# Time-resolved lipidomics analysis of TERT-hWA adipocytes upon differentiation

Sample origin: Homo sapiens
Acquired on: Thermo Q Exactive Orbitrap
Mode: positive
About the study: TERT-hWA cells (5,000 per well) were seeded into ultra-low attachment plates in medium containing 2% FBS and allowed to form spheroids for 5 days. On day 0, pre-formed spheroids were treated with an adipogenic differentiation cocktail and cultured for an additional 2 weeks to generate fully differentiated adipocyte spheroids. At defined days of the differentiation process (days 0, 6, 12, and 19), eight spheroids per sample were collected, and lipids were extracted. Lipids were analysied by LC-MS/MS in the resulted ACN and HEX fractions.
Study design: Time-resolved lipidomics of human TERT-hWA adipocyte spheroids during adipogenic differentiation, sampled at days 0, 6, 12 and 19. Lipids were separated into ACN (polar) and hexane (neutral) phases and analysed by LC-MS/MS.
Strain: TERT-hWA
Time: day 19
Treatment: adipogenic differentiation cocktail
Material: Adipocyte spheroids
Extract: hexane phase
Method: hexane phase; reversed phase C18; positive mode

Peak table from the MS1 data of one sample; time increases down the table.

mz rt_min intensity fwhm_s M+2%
368.8660 33.53 1.2e4 68 -
404.2655 33.53 7.7e3 27 -
305.9938 33.57 9.4e3 71 -
298.1869 33.57 8.4e3 36 -
609.3813 33.57 8.0e3 25 -
538.8182 33.57 7.9e3 19 -
257.2119 33.57 7.8e3 33 -
690.7703 33.57 7.5e3 30 -
356.2442 33.57 7.0e3 30 -
342.2647 33.57 6.6e3 16 -
400.9302 33.62 1.3e4 71 -
403.8326 33.62 1.3e4 85 -
469.2971 33.62 1.1e4 52 -
514.7555 33.62 1.0e4 79 -
316.1758 33.62 8.3e3 55 -
316.9290 33.66 1.3e4 88 -
554.7958 33.66 1.1e4 63 -
432.8799 33.66 8.7e3 55 -
364.8621 33.66 7.4e3 27 -
351.9868 33.66 7.3e3 33 -
385.2742 33.66 6.7e3 16 -
410.9512 33.71 1.0e4 63 -
406.8993 33.71 9.0e3 25 -
384.8326 33.71 8.9e3 49 -
396.8698 33.71 6.5e3 22 -
376.8210 33.76 1.2e4 77 -
257.9331 33.76 1.0e4 52 -
496.7698 33.76 9.8e3 96 -
399.3477 33.76 7.3e3 11 -
622.7837 33.80 1.3e4 76 -
353.0001 33.80 8.7e3 38 -
278.1603 33.80 7.8e3 25 -
422.8213 33.80 7.0e3 19 -
491.8123 33.85 1.1e4 82 -
463.8906 33.85 9.6e3 41 -
394.8315 33.85 8.9e3 44 -
354.9370 33.89 1.1e4 99 -
298.0640 33.89 1.0e4 44 -
348.9202 33.89 1.0e4 88 -
484.8949 33.89 9.1e3 77 -
